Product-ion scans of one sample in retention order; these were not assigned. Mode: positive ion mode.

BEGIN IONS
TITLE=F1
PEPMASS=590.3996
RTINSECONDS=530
81.0291 52
99.0805 38
117.0891 64
186.1290 65
215.1453 108
244.1691 43
247.8272 51
248.1678 46
252.8782 55
265.2540 90
306.2049 53
371.2370 54
587.5516 628
588.2743 43
588.3983 88
588.5494 184
588.8946 78
590.4020 999
END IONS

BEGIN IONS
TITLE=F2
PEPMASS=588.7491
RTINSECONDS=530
81.0271 201
117.0896 999
157.0330 150
158.9608 167
184.8938 287
186.1213 544
233.1795 356
244.1739 373
254.0610 163
255.1600 184
273.1858 244
488.3296 223
505.3271 163
519.8290 167
523.6893 197
545.3674 244
582.8723 232
585.4850 167
END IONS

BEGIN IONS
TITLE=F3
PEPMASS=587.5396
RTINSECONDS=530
81.0322 296
82.0323 123
117.0881 428
118.0961 123
175.1351 108
184.8922 236
186.1217 458
195.9762 108
215.1471 299
234.1800 99
267.1784 233
352.8009 180
417.0811 102
447.2943 138
494.8996 132
584.3887 129
585.4796 141
587.5474 999
END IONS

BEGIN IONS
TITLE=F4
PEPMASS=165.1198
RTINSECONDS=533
81.0396 33
82.0651 38
124.0880 999
125.0767 179
126.0734 42
148.0079 34
148.0851 128
END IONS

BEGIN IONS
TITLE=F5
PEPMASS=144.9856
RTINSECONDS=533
104.0488 42
121.9657 999
123.9630 67
131.9614 115
144.9816 283
END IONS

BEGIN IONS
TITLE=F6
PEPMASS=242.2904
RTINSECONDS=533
152.9438 76
183.1033 63
184.8842 118
200.1004 99
202.1105 42
217.9792 68
242.2868 999
END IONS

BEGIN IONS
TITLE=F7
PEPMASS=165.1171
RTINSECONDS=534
83.0596 106
84.0446 60
107.0607 79
108.0187 50
121.0745 38
123.0802 44
124.0865 999
125.0822 58
148.0870 156
148.1141 42
165.1146 555
END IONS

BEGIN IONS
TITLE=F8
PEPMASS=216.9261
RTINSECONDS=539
80.9468 999
90.9802 417
135.0596 157
153.9391 173
159.0666 149
176.1043 378
177.1217 283
215.1248 165
END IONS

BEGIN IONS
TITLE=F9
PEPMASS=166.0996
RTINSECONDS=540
124.0867 999
125.0724 94
148.0860 105
149.0697 41
166.0991 900
END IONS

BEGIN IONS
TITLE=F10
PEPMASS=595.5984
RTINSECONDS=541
90.9758 96
117.0886 68
123.1162 69
135.1176 60
184.8887 63
226.9518 65
236.2381 253
247.2445 63
252.2708 54
253.2745 68
264.2699 999
265.2730 210
282.2780 159
311.2953 258
558.5614 97
576.5690 717
577.5759 179
578.5785 65
END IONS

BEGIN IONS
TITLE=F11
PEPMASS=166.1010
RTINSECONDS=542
107.0630 76
124.0872 865
125.0636 38
125.0876 101
148.0885 78
150.0643 26
151.0113 28
166.0973 999
END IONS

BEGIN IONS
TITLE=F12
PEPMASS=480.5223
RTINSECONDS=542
96.9070 56
137.0491 42
185.8873 42
196.8700 54
212.0374 46
216.0705 52
226.2054 42
228.2327 50
256.9846 44
257.2699 52
271.2816 58
282.2750 42
291.1699 64
302.8035 42
338.0987 46
355.9594 50
477.7319 50
480.5173 999
END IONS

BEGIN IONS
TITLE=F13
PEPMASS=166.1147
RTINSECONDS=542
85.0380 39
107.0608 120
124.0869 999
125.0874 131
126.0865 40
140.0790 33
148.0859 113
149.0676 57
END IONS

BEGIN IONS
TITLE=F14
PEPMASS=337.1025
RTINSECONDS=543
98.0974 46
134.9665 38
135.0034 46
138.1127 40
147.1159 53
165.9224 44
169.0344 118
170.0484 69
172.0920 61
180.0489 40
200.9468 59
249.1075 40
255.9527 67
269.8624 31
279.1123 48
335.1936 32
337.1065 999
END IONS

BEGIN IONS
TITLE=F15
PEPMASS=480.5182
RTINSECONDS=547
89.0595 77
90.9753 57
130.1225 51
184.8862 62
190.9123 73
193.1210 59
200.8651 48
232.9599 53
244.9799 51
245.0750 119
246.9805 75
256.2717 68
275.9002 64
290.1064 51
317.7962 66
317.8732 51
362.9230 57
480.5136 999
END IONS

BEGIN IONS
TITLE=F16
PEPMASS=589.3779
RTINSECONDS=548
87.0489 54
264.2667 69
587.2446 30
587.4180 39
587.4691 38
587.5491 999
589.3848 164
END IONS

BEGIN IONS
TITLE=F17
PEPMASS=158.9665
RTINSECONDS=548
90.9758 999
117.9609 110
END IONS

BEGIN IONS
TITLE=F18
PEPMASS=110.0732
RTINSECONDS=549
81.0444 81
97.0097 232
110.0718 999
END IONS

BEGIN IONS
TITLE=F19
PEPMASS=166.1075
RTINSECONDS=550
83.0631 36
84.0412 47
85.0410 79
123.0899 43
124.0875 999
125.0852 82
126.0708 32
148.0862 118
END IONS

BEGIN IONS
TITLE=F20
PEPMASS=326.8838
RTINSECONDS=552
87.9773 91
90.9761 999
137.0578 114
145.0799 79
158.9631 146
165.1196 96
180.0446 96
190.0229 73
190.9002 91
190.9725 61
193.0289 82
200.1281 82
208.9036 76
217.0703 85
245.8887 85
258.0862 88
284.2914 70
325.1421 85
END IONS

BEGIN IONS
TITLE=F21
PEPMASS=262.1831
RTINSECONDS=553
80.9464 654
149.0703 723
162.0626 758
174.0708 689
188.1326 689
200.9878 620
203.0907 586
219.9871 723
245.0245 999
END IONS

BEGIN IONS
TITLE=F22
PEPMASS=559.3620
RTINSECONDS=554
87.0500 320
99.0832 340
158.9634 819
191.0339 270
195.9720 310
218.9222 270
226.9562 999
238.9947 280
259.2315 270
264.2721 360
417.2609 310
446.7196 290
466.2518 340
515.3073 290
516.3024 320
556.3688 439
557.2932 500
557.4354 300
END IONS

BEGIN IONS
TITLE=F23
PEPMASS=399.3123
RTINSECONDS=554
90.9736 548
126.0283 475
135.0382 390
184.8870 646
226.9565 609
233.0174 463
233.0479 402
284.8123 999
329.1542 451
333.2076 366
352.8019 768
355.8925 463
366.3775 414
385.2032 451
397.1920 438
397.2267 512
397.2962 438
397.3238 426
END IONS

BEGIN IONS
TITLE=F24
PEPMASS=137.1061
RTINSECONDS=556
109.0985 78
112.0598 97
120.0675 82
137.1067 999
END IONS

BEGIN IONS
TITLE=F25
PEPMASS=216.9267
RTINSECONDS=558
80.9460 999
90.9766 645
121.0771 645
122.0851 375
134.0728 375
173.0969 375
175.0966 375
176.0780 604
197.0606 541
201.0637 562
END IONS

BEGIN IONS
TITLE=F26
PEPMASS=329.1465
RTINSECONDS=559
90.9521 191
90.9753 999
107.9679 223
121.0608 212
123.0819 234
125.0860 297
137.0596 202
138.0713 340
147.0496 266
158.9615 382
163.0379 244
188.0863 276
207.1234 276
252.1622 191
255.1211 181
258.7803 202
284.1530 191
327.2198 266
END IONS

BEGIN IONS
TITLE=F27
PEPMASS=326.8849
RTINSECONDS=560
90.9749 999
104.0080 53
105.0022 91
124.0911 68
140.9745 51
150.1009 68
158.8988 51
158.9618 423
190.9079 49
190.9690 117
191.0261 111
194.0898 49
208.9150 62
266.0669 66
267.1537 57
268.1211 55
284.9773 83
325.1587 62
END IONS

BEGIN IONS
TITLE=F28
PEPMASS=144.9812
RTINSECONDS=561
85.0391 56
104.0454 51
121.9666 999
123.9674 51
131.9631 154
144.9834 410
END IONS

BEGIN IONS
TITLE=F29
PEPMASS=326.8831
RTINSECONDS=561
87.9794 87
90.9759 999
104.0078 61
123.0368 51
158.9644 624
165.1151 49
169.0412 60
190.0218 80
190.9044 175
190.9730 48
191.0172 75
207.1308 85
208.9148 44
240.9888 43
311.1327 54
325.1166 43
325.1731 70
325.2077 43
END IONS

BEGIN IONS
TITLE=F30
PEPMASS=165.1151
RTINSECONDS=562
82.0651 40
84.0469 43
108.0408 46
111.0766 36
123.0788 36
124.0627 73
124.0869 999
125.0715 53
126.0685 35
147.1002 35
148.0880 151
165.1114 539
END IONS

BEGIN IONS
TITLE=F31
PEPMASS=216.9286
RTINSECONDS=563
80.9477 999
82.9419 286
90.9764 393
125.0632 172
147.0898 180
148.0069 180
148.9332 139
151.0597 188
157.0235 139
158.9623 156
174.0035 188
177.1103 197
215.2694 131
END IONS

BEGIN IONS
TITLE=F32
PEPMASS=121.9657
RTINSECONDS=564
83.0588 102
105.0398 102
105.0721 163
108.0734 117
121.9672 999
END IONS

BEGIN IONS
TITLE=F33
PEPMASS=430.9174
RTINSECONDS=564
90.9775 176
133.0822 79
158.9636 333
182.0328 75
184.8877 270
226.9521 999
228.9619 101
229.0291 82
258.0000 110
284.8213 79
360.9870 82
363.2077 85
415.2725 132
428.2574 107
428.3188 157
429.2475 116
429.2897 408
429.3293 236
END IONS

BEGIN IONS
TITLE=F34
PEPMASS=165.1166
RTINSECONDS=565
81.0406 38
83.0574 81
107.0613 44
123.0537 44
124.0877 999
125.0920 46
125.1056 42
148.0878 145
149.0856 48
149.1079 52
163.0988 61
END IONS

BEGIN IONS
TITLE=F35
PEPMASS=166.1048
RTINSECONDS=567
107.0573 41
124.0666 32
124.0872 999
125.0853 151
136.0973 38
148.0875 138
149.0874 32
END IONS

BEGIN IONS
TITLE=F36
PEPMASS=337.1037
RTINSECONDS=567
138.0872 33
149.9608 44
169.0381 115
169.0889 29
172.0871 23
182.8971 28
198.1835 28
226.9501 20
228.0665 36
233.9853 27
245.9758 26
265.1408 33
278.0907 20
313.9329 39
320.1580 22
335.1906 36
335.2158 28
337.1057 999
END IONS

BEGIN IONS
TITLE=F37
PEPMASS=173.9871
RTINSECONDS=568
130.0630 600
150.9872 999
159.0864 942
172.0867 485
END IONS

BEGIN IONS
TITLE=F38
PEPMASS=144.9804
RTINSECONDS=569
85.0380 38
121.9657 999
123.9640 45
131.9611 134
144.9822 215
END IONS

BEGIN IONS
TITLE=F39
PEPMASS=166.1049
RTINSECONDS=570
84.0431 63
107.0630 36
109.0773 58
124.0867 999
125.0757 91
148.0893 102
END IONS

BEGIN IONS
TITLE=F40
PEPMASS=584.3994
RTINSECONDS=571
87.0442 109
90.9768 100
148.0117 125
149.1414 100
213.9833 115
224.0950 103
226.9531 249
235.9619 227
263.9573 174
311.2945 125
315.9940 115
352.8118 121
368.9526 121
494.9001 184
573.9136 131
582.3681 999
582.8663 417
584.4003 519
END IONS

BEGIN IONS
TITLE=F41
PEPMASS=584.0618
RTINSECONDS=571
87.0435 179
90.9790 148
99.0799 354
195.9709 249
226.9505 443
235.9638 152
263.9632 167
331.9515 319
399.9305 187
400.9453 144
439.9283 144
489.9731 152
491.9164 183
536.8715 183
581.2728 319
582.2871 206
582.3662 999
584.0576 859
END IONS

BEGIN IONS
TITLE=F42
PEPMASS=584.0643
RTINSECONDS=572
157.1237 269
175.0340 127
195.9727 458
216.9217 196
235.1641 167
263.9517 174
264.1792 124
283.2621 232
295.1530 138
331.9433 196
368.9425 131
399.9381 153
494.8970 192
535.9160 174
580.9028 200
581.3223 192
582.3693 999
584.0593 999
END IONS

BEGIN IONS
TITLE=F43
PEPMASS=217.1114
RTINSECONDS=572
80.9468 999
90.9771 319
148.0948 113
161.0696 86
171.0967 103
175.0957 270
176.1192 146
186.0705 108
END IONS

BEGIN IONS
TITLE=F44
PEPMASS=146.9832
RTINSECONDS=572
104.0298 33
105.9526 33
121.9675 34
123.9639 999
133.9589 102
146.9824 197
END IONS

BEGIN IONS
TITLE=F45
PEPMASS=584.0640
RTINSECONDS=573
87.0428 145
195.9695 379
217.7451 176
226.9482 158
235.1629 286
235.9728 141
263.9217 136
317.8718 132
331.9478 163
365.1531 136
368.9480 185
399.9468 163
429.2743 154
494.8947 462
581.3342 145
581.3615 172
582.3729 603
584.0645 999
END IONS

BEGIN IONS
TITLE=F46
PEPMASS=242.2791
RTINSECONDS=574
85.1010 500
86.1024 564
86.9919 306
87.9730 564
107.9669 467
133.0757 516
152.9621 322
172.9818 387
173.9904 999
195.9701 403
213.9720 403
230.1417 258
END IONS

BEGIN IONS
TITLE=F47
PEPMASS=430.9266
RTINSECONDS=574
90.9774 324
101.0686 103
104.0002 76
158.9644 486
160.9692 172
163.0029 83
191.0179 79
226.9532 999
239.1316 79
328.1333 93
361.0889 96
363.0403 79
365.0256 99
428.3074 271
429.1747 83
429.2073 93
429.2852 615
429.3210 311
END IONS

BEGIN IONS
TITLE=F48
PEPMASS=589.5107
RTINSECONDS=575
80.9456 52
90.9720 77
104.0118 55
159.8577 53
195.9649 50
195.9787 50
216.9196 47
226.9541 87
305.2437 58
315.2132 50
331.9467 50
368.9695 52
391.8961 52
494.9050 139
533.3417 50
584.7600 49
587.5495 999
589.5176 810
END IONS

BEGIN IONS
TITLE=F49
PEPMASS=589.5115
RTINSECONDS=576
169.0323 58
211.0553 58
216.9238 115
226.9539 107
235.9653 70
311.2936 143
365.1229 62
417.0050 68
426.9142 62
454.3291 70
494.9020 111
579.7020 60
586.4319 66
586.5065 70
587.3954 72
587.4441 139
587.5485 999
589.5135 762
END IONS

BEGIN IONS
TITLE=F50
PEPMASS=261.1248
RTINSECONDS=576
87.9759 202
90.9761 999
91.9792 238
123.0811 274
126.0273 987
138.0678 321
161.1012 214
162.1251 238
180.1217 369
218.1490 202
221.1489 238
259.2805 345
END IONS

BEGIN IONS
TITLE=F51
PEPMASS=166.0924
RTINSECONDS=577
84.0420 70
107.0629 35
124.0868 999
125.0878 109
148.0913 40
149.0855 30
150.0724 38
END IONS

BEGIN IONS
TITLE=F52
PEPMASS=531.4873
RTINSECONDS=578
90.9757 95
158.9654 59
184.8910 20
191.0200 20
226.9522 107
268.9859 24
307.1605 21
327.8815 23
362.9386 21
386.9633 19
387.0353 26
387.1677 19
414.9226 25
414.9626 25
436.9499 37
454.9483 25
529.3339 18
531.4894 999
END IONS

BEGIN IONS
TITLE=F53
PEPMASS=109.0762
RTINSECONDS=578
108.0877 48
109.0749 999
END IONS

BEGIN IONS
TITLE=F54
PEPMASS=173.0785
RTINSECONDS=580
130.0641 198
173.0797 999
END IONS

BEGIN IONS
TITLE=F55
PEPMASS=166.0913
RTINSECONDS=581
81.0397 36
83.0595 68
107.0621 51
124.0871 999
125.0749 54
148.0862 145
END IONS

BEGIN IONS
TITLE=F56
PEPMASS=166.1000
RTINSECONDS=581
80.9472 16
81.0433 45
84.0438 20
124.0870 441
125.0709 59
125.0882 78
148.0914 15
149.0695 23
166.0983 999
END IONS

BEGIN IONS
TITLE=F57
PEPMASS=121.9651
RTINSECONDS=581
121.0753 90
121.9666 999
122.0758 202
122.0975 968
END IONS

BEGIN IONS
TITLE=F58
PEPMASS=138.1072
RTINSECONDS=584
122.0853 56
138.1055 999
END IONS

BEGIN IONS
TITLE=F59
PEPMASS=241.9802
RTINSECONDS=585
85.0998 238
87.9782 238
90.9762 999
107.9668 329
173.9920 329
175.0335 216
184.8809 318
199.1230 238
END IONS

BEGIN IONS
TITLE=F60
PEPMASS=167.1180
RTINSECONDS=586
108.0007 31
108.0517 35
124.0870 999
125.0678 55
125.0880 91
148.0871 41
149.0832 48
END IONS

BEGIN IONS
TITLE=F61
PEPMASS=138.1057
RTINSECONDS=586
95.0609 39
121.0491 44
122.0576 42
122.0722 31
138.1029 999
END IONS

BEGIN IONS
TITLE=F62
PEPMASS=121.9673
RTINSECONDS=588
82.0646 65
121.9661 999
END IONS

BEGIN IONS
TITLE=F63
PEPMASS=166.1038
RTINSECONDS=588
83.0573 47
107.9706 34
124.0657 42
124.0871 999
125.0689 55
125.0857 134
END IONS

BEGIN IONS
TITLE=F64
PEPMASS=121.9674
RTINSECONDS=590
81.0452 61
103.9466 49
121.9657 999
END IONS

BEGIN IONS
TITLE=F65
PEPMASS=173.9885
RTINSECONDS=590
94.0706 670
126.0849 304
128.0867 329
131.0845 304
136.0986 379
160.1015 329
173.9848 999
END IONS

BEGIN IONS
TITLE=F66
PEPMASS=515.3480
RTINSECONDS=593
137.1506 79
144.1729 107
149.0241 101
211.7554 136
233.0405 142
241.1258 92
263.9551 120
265.2766 111
279.1169 82
310.9960 92
312.0046 98
331.9417 180
347.0732 85
404.9110 89
441.9545 92
512.3197 104
513.2182 79
515.3528 999
END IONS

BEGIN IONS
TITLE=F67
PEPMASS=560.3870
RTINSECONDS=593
109.0684 303
123.0823 262
191.0199 565
195.9731 293
226.9485 454
243.9518 323
259.1737 303
289.1075 272
317.3299 293
335.9572 272
355.0465 353
411.2642 464
515.3315 666
552.6833 262
557.3254 283
558.2803 373
558.3244 262
560.3809 999
END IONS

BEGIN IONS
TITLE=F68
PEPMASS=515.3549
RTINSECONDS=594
123.0395 47
158.9576 53
180.1141 68
182.0915 49
187.0039 51
199.0075 49
226.9524 64
295.1299 49
308.9736 66
314.9962 51
355.2006 51
359.1720 53
399.9354 55
401.2954 55
449.2419 55
469.3068 57
513.4389 57
515.3561 999
END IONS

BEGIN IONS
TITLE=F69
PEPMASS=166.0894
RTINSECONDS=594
83.0581 44
84.0432 147
107.0638 30
119.1476 40
121.1007 32
123.1022 34
124.0870 999
125.0700 145
125.0883 130
148.0891 127
149.0857 38
149.1097 32
END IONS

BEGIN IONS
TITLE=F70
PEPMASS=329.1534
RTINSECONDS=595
80.9477 52
90.9774 279
121.0605 62
132.9884 44
158.9665 233
165.1189 177
174.0648 62
192.0239 76
207.1310 107
213.9724 72
223.1005 58
240.2663 52
266.1355 44
287.1596 48
300.1620 44
327.1396 97
327.1971 58
329.1580 999
END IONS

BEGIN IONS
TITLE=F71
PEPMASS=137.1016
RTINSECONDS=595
83.9111 999
107.0785 500
END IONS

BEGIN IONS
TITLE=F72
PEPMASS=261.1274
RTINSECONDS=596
90.9761 999
124.0899 192
126.0277 881
145.9898 163
147.9828 148
149.0111 244
157.0886 222
160.0878 118
164.0815 326
173.9888 200
176.1001 163
179.1063 215
202.1679 185
220.1364 192
220.1759 148
221.1076 185
243.1140 222
259.2840 178
END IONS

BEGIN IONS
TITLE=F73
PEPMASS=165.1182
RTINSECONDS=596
81.0426 58
84.0414 31
85.0396 34
107.0641 67
123.0922 55
124.0622 48
124.0863 999
125.0834 197
137.1086 36
148.0867 134
END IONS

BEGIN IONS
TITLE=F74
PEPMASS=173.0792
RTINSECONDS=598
114.0916 82
130.0605 245
158.9689 53
173.0796 999
END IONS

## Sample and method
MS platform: impact
Study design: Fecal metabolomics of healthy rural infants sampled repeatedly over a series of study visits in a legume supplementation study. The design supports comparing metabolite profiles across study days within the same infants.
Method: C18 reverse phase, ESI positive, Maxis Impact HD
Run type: blank
Data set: Malawi Legume Study
